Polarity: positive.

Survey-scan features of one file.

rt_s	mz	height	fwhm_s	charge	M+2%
410	258.890	1.1e1	6	-	-
411	111.985	2.7e1	5	-	-
411	169.982	2.1e1	5	-	-
411	208.946	9.9e0	4	-	-
413	111.522	1.0e1	5	-	-
414	159.965	2.0e1	4	-	-
415	139.990	1.6e1	5	-	-
415	186.962	4.7e1	7	1	-
417	112.017	3.7e1	47	-	-
417	112.958	1.5e1	6	-	-
417	114.971	1.1e1	16	-	-
418	171.996	1.6e1	5	-	-
418	112.962	1.3e1	10	-	-
419	102.091	1.1e1	3	-	-
419	154.991	2.3e1	6	-	-
419	100.509	1.6e1	25	-	-
421	115.966	2.4e1	7	-	-
421	631.155	1.1e1	4	-	-
422	241.884	1.2e1	5	-	-
422	497.142	3.2e1	5	-	-
423	186.959	4.7e1	11	-	-
423	169.983	1.9e1	13	-	-
424	111.986	2.5e1	11	-	-
424	182.985	1.8e1	18	-	-
424	156.968	1.8e1	8	-	-
424	111.522	1.3e1	9	-	-
425	714.068	2.1e1	3	-	-
425	158.005	1.5e1	8	-	-
426	430.010	2.3e1	4	-	-
426	426.036	1.1e1	5	-	-
426	130.008	1.1e1	4	-	-
427	139.990	1.6e1	7	-	-
428	549.147	2.4e1	4	-	-
429	708.359	1.7e1	3	-	-
429	692.346	1.4e1	2	-	-
429	385.159	5.1e1	5	-	-
429	360.276	3.8e1	5	-	-
429	235.174	2.7e1	6	-	-
429	177.130	2.7e1	5	-	-
429	714.386	2.5e1	4	-	-
429	196.141	2.3e1	5	-	-
429	715.377	2.3e1	4	-	-
429	346.265	1.8e1	5	-	-
429	213.147	1.7e1	3	-	-
429	681.432	1.7e1	3	-	-
430	149.132	4.5e1	7	-	-
430	679.438	4.3e1	5	-	-
430	374.295	3.7e1	5	1	-
430	235.170	3.0e1	5	-	-
430	159.118	2.4e1	4	-	-
430	387.151	2.1e1	4	-	-
430	680.463	1.5e1	4	-	-
430	135.119	1.5e1	3	-	-
430	149.136	4.1e1	6	-	-
431	301.074	3.4e1	5	-	-
431	367.180	2.9e1	3	-	-
431	169.980	2.5e1	4	-	-
431	171.994	1.9e1	11	-	-
431	158.008	1.1e1	5	-	-
432	557.164	2.8e1	5	-	-
432	257.188	1.9e1	2	-	-
432	145.934	1.3e1	3	-	-
433	115.965	1.9e1	8	-	-
433	498.144	1.4e1	3	-	-
435	111.984	2.9e1	7	-	-
436	114.973	1.4e1	6	-	-
436	139.989	2.3e1	6	-	-
437	659.135	1.0e1	3	-	-
437	186.958	4.3e1	4	-	-
440	115.968	2.3e1	7	-	-
440	158.005	1.2e1	7	-	-
440	111.988	2.3e1	4	-	-
440	153.987	1.4e1	4	-	-
441	111.521	1.5e1	4	-	-
442	154.991	1.8e1	7	-	-
442	114.974	1.4e1	4	-	-
442	145.935	1.7e1	6	-	-
442	258.893	1.4e1	6	-	-
443	114.970	1.2e1	6	-	-
443	158.008	1.1e1	4	-	-
444	111.518	1.5e1	4	-	-
444	543.276	2.3e1	6	-	-
444	102.016	1.0e1	3	-	-
444	130.010	9.4e0	8	-	-
446	111.983	2.7e1	6	-	-
446	236.941	1.3e1	5	-	-
447	141.964	4.6e1	6	-	-
447	171.998	1.4e1	5	-	-
448	111.987	2.7e1	4	-	-
449	110.019	2.5e1	46	-	-
451	145.933	1.6e1	2	-	-
451	117.963	9.3e0	7	-	-
451	323.085	2.0e1	6	-	-
452	165.127	2.9e1	8	-	-
452	143.958	1.1e1	3	-	-
453	147.117	2.2e1	6	-	-
454	141.961	4.8e1	4	-	-
454	612.297	1.7e1	3	-	-
454	158.004	1.6e1	9	-	-
455	366.151	5.1e1	5	-	-
455	267.069	2.8e1	5	-	-
455	717.415	2.4e1	5	-	-
455	111.983	2.3e1	7	-	-
455	159.120	2.1e1	7	-	-
455	149.138	3.4e1	4	-	-
455	362.298	2.3e1	5	-	-
455	167.141	1.2e1	6	-	-
455	521.300	1.2e1	5	-	-
456	177.129	2.5e1	6	-	-
456	301.260	1.4e1	5	-	-
456	481.320	1.3e1	4	-	-
456	196.139	2.1e1	4	-	-
456	151.114	1.0e1	5	-	-
457	154.992	2.6e1	14	-	-
457	135.116	1.3e1	4	-	-
458	387.172	2.4e1	3	-	-
458	141.964	4.2e1	3	1	-
458	114.973	1.6e1	9	-	-
459	159.972	1.2e1	8	-	-
459	156.967	1.6e1	4	-	-
460	241.889	1.3e1	8	-	-
460	145.931	1.3e1	8	-	-
461	159.967	1.7e1	7	-	-
461	179.145	4.7e1	5	-	-
462	143.961	1.2e1	4	-	-
462	114.967	1.2e1	6	-	-
463	111.985	3.1e1	14	-	-
463	139.990	2.1e1	17	-	-
463	111.519	1.1e1	10	-	-
463	113.018	1.0e1	9	-	-
463	161.136	4.6e1	7	-	-
464	113.013	1.2e1	5	-	-
465	102.029	1.0e1	4	-	-
465	115.966	2.2e1	24	-	-
465	114.972	1.9e1	8	-	-
466	112.018	3.0e1	6	-	-
466	169.980	1.9e1	10	-	-
467	241.883	1.5e1	6	-	-
468	156.963	1.2e1	6	-	-
470	169.985	1.7e1	5	-	-
470	241.889	1.5e1	5	-	-
470	158.009	1.4e1	11	-	-
474	679.281	1.4e1	5	-	-
475	680.269	2.1e1	4	-	-
475	139.992	1.8e1	3	-	-
475	112.962	1.5e1	10	-	-
475	552.323	1.6e1	3	-	-
475	609.300	1.2e1	4	-	-
476	111.983	2.8e1	7	-	-
476	679.266	1.6e1	4	-	-
476	531.293	4.2e1	7	-	-
476	257.229	4.1e1	7	-	-
476	602.354	1.8e1	8	-	-
476	302.262	1.3e1	4	-	-
477	169.982	2.6e1	4	-	-
477	112.958	1.8e1	6	-	-
477	299.242	1.6e1	5	-	-
477	682.272	1.5e1	6	-	-
477	640.244	1.5e1	4	-	-
477	639.248	5.1e1	8	-	-
477	608.306	2.8e1	4	-	-
477	513.291	2.0e1	8	-	-
477	547.300	1.8e1	4	-	-
478	301.256	4.8e1	5	-	-
478	159.967	1.4e1	6	-	-
478	284.243	1.1e1	4	-	-
478	154.989	2.1e1	3	-	-
478	636.228	1.7e1	8	-	-
478	273.224	1.1e1	7	-	-
479	485.282	1.9e1	4	-	-
480	145.940	1.5e1	3	-	-
482	110.019	3.2e1	19	-	-
482	158.002	1.1e1	3	-	-
483	111.988	2.2e1	5	-	-
483	258.885	1.2e1	4	-	-
484	156.971	1.3e1	11	-	-
487	111.986	3.3e1	18	-	-
488	112.519	1.1e1	4	-	-
488	130.009	1.1e1	10	-	-
488	113.015	9.4e0	12	-	-
489	126.960	1.0e1	3	-	-
490	158.004	1.4e1	6	-	-
491	149.027	1.4e1	5	-	-
491	236.940	1.1e1	9	-	-
492	141.961	4.9e1	15	-	-
493	114.972	1.5e1	5	-	-
493	112.962	1.2e1	5	-	-
496	145.931	1.4e1	10	-	-
496	139.993	2.4e1	19	-	-
497	115.968	1.6e1	4	-	-
497	156.967	1.3e1	5	-	-
498	117.960	1.2e1	4	-	-
499	153.990	1.0e1	7	-	-
499	186.960	4.7e1	10	-	-
500	143.966	1.1e1	4	-	-
501	112.516	1.0e1	8	-	-
502	503.240	1.1e1	7	-	-
503	171.995	1.7e1	6	-	-
503	156.970	1.5e1	4	-	-
504	241.885	1.4e1	8	-	-
504	154.989	2.4e1	9	-	-
504	114.969	1.2e1	2	-	-
505	169.979	2.3e1	7	-	-
505	171.999	1.3e1	5	-	-
505	143.959	1.0e1	3	-	-
506	182.987	2.5e1	5	-	-
506	140.998	1.5e1	7	-	-
507	111.520	1.3e1	11	-	-
507	145.929	1.0e1	11	-	-
508	303.891	9.4e0	7	-	-
508	113.017	1.0e1	9	-	-
509	111.987	2.3e1	7	-	-
509	112.520	1.0e1	3	-	-
510	100.509	2.3e1	35	-	-
510	102.096	1.1e1	3	-	-
512	159.965	1.5e1	4	-	-
512	117.962	1.0e1	6	-	-
513	241.884	1.2e1	3	-	-
514	143.962	1.3e1	7	-	-
514	117.937	1.2e1	5	-	-
514	112.517	1.1e1	5	-	-
514	139.990	2.4e1	6	-	-
515	154.992	2.1e1	4	-	-
515	171.998	1.7e1	3	-	-
516	112.961	2.0e1	14	-	-
517	169.980	2.0e1	9	-	-
517	130.009	1.0e1	5	-	-
518	110.019	2.8e1	29	-	-
518	158.003	1.6e1	6	-	-
518	171.991	1.3e1	5	-	-
519	114.967	1.1e1	6	-	-
520	241.887	1.6e1	11	-	-
520	275.888	9.9e0	6	-	-
521	111.983	2.6e1	12	-	-
521	139.987	2.0e1	8	-	-
521	145.930	1.6e1	5	-	-
521	111.521	1.6e1	5	-	-
522	143.962	1.6e1	8	-	-
523	117.961	1.2e1	12	-	-
524	115.968	2.2e1	4	-	-
524	100.510	1.9e1	13	-	-
525	113.017	1.3e1	5	-	-
525	184.983	1.3e1	4	-	-
527	111.519	1.8e1	8	-	-
527	112.520	1.0e1	11	-	-
527	140.998	1.1e1	3	-	-
528	110.018	2.7e1	15	-	-
528	115.964	2.1e1	4	-	-
528	156.967	1.0e1	3	-	-
528	141.960	4.3e1	8	-	-
529	115.968	2.3e1	8	-	-
529	258.888	1.1e1	3	-	-
530	111.989	2.2e1	4	-	-
531	159.971	1.1e1	4	-	-
532	476.275	1.4e1	6	-	-
533	139.990	2.1e1	6	-	-
533	334.229	1.3e1	8	-	-
533	169.980	2.0e1	9	-	-
533	333.205	1.4e1	5	-	-
534	184.986	1.5e1	4	-	-
536	156.988	1.3e1	3	-	-
537	154.993	2.1e1	4	-	-
537	114.970	1.3e1	12	-	-
538	171.996	1.2e1	5	-	-
538	143.956	1.0e1	4	-	-
539	241.892	2.0e1	4	-	-
540	141.961	5.2e1	29	-	-
541	186.958	4.6e1	10	-	-
541	111.982	2.2e1	6	-	-
541	159.970	1.7e1	12	-	-
544	158.004	1.4e1	6	-	-
544	156.967	1.2e1	4	-	-
544	113.017	9.6e0	9	-	-
545	186.962	3.8e1	4	-	-
545	154.989	1.8e1	5	-	-
545	169.983	2.1e1	17	-	-
545	434.242	1.8e1	3	-	-
545	222.050	1.0e1	5	-	-
546	425.146	3.3e1	3	-	-
546	369.174	2.3e1	3	-	-
546	467.233	2.2e1	6	-	-
546	119.046	1.0e1	4	-	-
546	267.125	5.1e1	7	-	-
546	826.272	1.3e1	6	-	-
547	425.138	2.8e1	3	-	-
547	790.390	2.5e1	4	-	-
547	797.324	1.6e1	4	-	-
547	117.965	1.1e1	5	-	-
547	281.106	2.8e1	7	-	-
547	115.964	2.1e1	4	-	-
548	411.168	1.7e1	4	-	-
548	489.096	1.4e1	8	-	-
548	488.265	2.1e1	7	-	-
548	112.964	1.5e1	5	-	-
549	796.330	2.9e1	4	-	-
549	111.983	2.3e1	4	-	-
549	486.099	3.9e1	8	1	-
551	475.253	2.2e1	6	-	-
551	366.045	1.6e1	7	-	-
551	258.244	2.5e1	7	-	-
552	165.985	1.4e1	9	-	-
553	128.955	4.9e1	6	-	-
553	303.890	1.0e1	4	-	-
554	288.297	1.0e1	4	-	-
555	111.985	2.6e1	12	-	-
557	169.979	1.6e1	10	-	-
558	112.963	1.7e1	5	-	-
558	432.237	1.4e1	3	-	-
559	112.959	1.3e1	11	-	-
559	112.518	1.1e1	5	-	-
561	171.997	1.4e1	3	-	-
561	418.238	1.1e1	3	-	-
562	113.015	1.2e1	12	-	-
563	139.991	2.1e1	7	-	-
563	158.005	1.3e1	4	-	-
563	114.973	1.2e1	7	-	-
565	241.886	1.8e1	6	-	-
566	288.289	1.1e1	5	-	-
566	171.996	1.7e1	12	-	-
568	186.961	4.6e1	31	-	-
568	115.967	2.5e1	53	-	-
568	111.981	2.1e1	9	-	-
568	182.991	9.5e0	5	-	-
569	184.989	1.7e1	6	-	-
569	184.985	1.7e1	5	-	-
569	153.984	1.2e1	4	-	-
571	159.970	1.3e1	4	-	-
572	139.990	2.5e1	7	-	-
574	111.523	1.5e1	6	-	-
574	113.013	1.0e1	6	-	-
575	130.967	4.1e1	5	-	-
576	139.992	2.9e1	16	-	-
577	143.962	2.0e1	8	-	-
578	111.983	1.7e1	5	-	-
579	169.981	1.2e1	4	-	-
580	186.958	4.1e1	8	-	-
580	154.990	2.2e1	4	-	-
581	140.994	1.2e1	6	-	-
581	100.509	2.3e1	32	-	-
581	143.959	1.9e1	4	-	-
581	333.204	1.2e1	7	-	-
583	141.962	5.2e1	17	-	-
584	169.977	1.1e1	8	-	-
585	182.986	1.5e1	4	-	-
586	184.986	1.9e1	8	-	-
586	275.204	1.2e1	7	-	-
587	115.965	1.7e1	2	-	-
587	111.519	1.6e1	9	-	-
587	171.995	1.3e1	6	-	-
587	110.019	3.0e1	55	-	-
588	154.994	2.0e1	4	-	-
590	113.014	1.4e1	6	-	-
590	111.985	2.7e1	15	-	-
590	241.886	2.1e1	5	-	-
590	140.993	1.9e1	7	-	-
591	128.953	4.8e1	45	-	-
591	258.893	1.2e1	5	-	-
592	110.019	3.0e1	40	-	-
592	100.507	2.2e1	10	-	-
593	141.961	4.8e1	4	-	-
595	183.083	2.0e1	7	-	-
595	158.004	1.3e1	16	-	-
596	303.885	1.4e1	5	-	-
597	169.976	1.2e1	9	-	-
597	241.891	1.7e1	9	-	-
598	115.968	2.1e1	6	-	-
598	112.960	1.4e1	8	-	-
599	186.962	4.2e1	12	-	-
599	139.989	3.7e1	17	-	-
599	115.963	2.0e1	6	-	-
600	258.889	1.7e1	2	-	-
600	169.981	1.5e1	6	-	-
601	113.015	1.2e1	26	-	-
601	145.954	1.2e1	4	-	-
602	158.008	1.1e1	14	-	-
603	159.966	1.2e1	10	-	-
603	112.517	1.2e1	3	-	-
605	446.255	2.6e1	8	-	-
605	447.254	1.3e1	5	-	-
605	184.988	1.7e1	4	-	-
605	117.965	1.1e1	5	-	-
606	159.973	1.2e1	3	-	-
606	416.220	2.1e1	5	-	-
607	415.217	4.1e1	8	-	-
607	115.966	2.6e1	15	-	-
607	241.890	1.5e1	4	-	-
609	143.961	2.3e1	8	-	-
609	360.309	1.7e1	3	-	-
610	184.986	1.7e1	5	-	-
611	143.964	1.6e1	7	-	-
612	186.960	4.0e1	2	-	-
612	360.315	2.2e1	3	-	-
613	112.958	1.2e1	4	-	-
613	140.964	1.0e1	4	-	-
614	135.119	1.1e1	6	-	-
614	158.009	1.1e1	4	-	-
615	169.981	1.5e1	6	-	-
615	111.985	2.4e1	12	-	-
616	112.517	1.3e1	12	-	-
617	159.968	1.1e1	6	-	-
